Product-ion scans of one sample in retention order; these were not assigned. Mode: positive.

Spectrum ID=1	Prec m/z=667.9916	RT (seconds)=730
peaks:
309.2824 -> I=999
310.2885 -> I=206
311.2950 -> I=100
$$$$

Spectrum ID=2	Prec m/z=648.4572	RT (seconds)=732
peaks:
309.2798 -> I=117
577.4783 -> I=110
578.4838 -> I=100
579.4924 -> I=38
648.4551 -> I=999
$$$$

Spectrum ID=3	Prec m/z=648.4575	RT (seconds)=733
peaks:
309.2791 -> I=118
577.4843 -> I=154
646.4459 -> I=72
646.9427 -> I=74
648.4594 -> I=999
$$$$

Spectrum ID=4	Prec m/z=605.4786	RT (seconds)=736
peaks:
127.1137 -> I=59
183.1748 -> I=103
383.3198 -> I=356
384.3200 -> I=105
405.3029 -> I=180
412.3478 -> I=55
433.3327 -> I=52
439.3799 -> I=112
440.3827 -> I=108
461.3634 -> I=108
605.4788 -> I=999
$$$$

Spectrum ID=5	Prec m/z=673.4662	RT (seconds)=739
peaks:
383.3167 -> I=94
384.3257 -> I=46
405.3047 -> I=51
439.3831 -> I=118
461.3570 -> I=43
605.3863 -> I=42
605.4782 -> I=999
606.4318 -> I=58
606.4837 -> I=392
607.4899 -> I=87
670.4598 -> I=36
$$$$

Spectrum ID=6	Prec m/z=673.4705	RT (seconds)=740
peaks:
383.3192 -> I=59
405.3017 -> I=90
439.3819 -> I=49
461.3615 -> I=48
489.3935 -> I=68
604.5093 -> I=90
605.4790 -> I=999
606.4833 -> I=487
607.4871 -> I=119
$$$$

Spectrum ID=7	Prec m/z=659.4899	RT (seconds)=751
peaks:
90.9766 -> I=33
547.4812 -> I=31
591.4999 -> I=999
592.5016 -> I=462
593.5068 -> I=103
657.5090 -> I=190
$$$$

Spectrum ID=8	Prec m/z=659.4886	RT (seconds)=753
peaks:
90.9776 -> I=60
301.2166 -> I=60
591.4977 -> I=999
592.5045 -> I=496
593.5032 -> I=110
657.5117 -> I=148
$$$$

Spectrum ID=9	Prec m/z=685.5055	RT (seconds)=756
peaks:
90.9770 -> I=50
301.2138 -> I=31
327.2293 -> I=33
617.5135 -> I=999
618.5198 -> I=369
619.5202 -> I=142
683.4488 -> I=46
$$$$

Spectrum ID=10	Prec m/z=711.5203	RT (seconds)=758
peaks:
311.2889 -> I=59
573.4929 -> I=47
574.4987 -> I=47
597.4905 -> I=56
643.5290 -> I=999
644.5363 -> I=363
645.5402 -> I=140
647.5583 -> I=63
$$$$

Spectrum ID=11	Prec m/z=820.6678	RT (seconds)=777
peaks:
307.2642 -> I=14
820.6663 -> I=999
$$$$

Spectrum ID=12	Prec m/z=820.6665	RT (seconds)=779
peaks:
307.2674 -> I=16
818.8891 -> I=12
820.6661 -> I=999
$$$$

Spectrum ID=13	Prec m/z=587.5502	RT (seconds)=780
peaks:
585.3991 -> I=19
587.5508 -> I=999
$$$$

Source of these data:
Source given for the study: food metagenome
Acquired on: maXis
Preparation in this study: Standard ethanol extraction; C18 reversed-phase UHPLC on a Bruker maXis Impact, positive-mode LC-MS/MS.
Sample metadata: method: C18 RP-UHPLC, positive mode, maXis Impact; extract: ethanol; material: foal milk replacer
Project: GFOP - Food - Plate10 complex condiments
MassIVE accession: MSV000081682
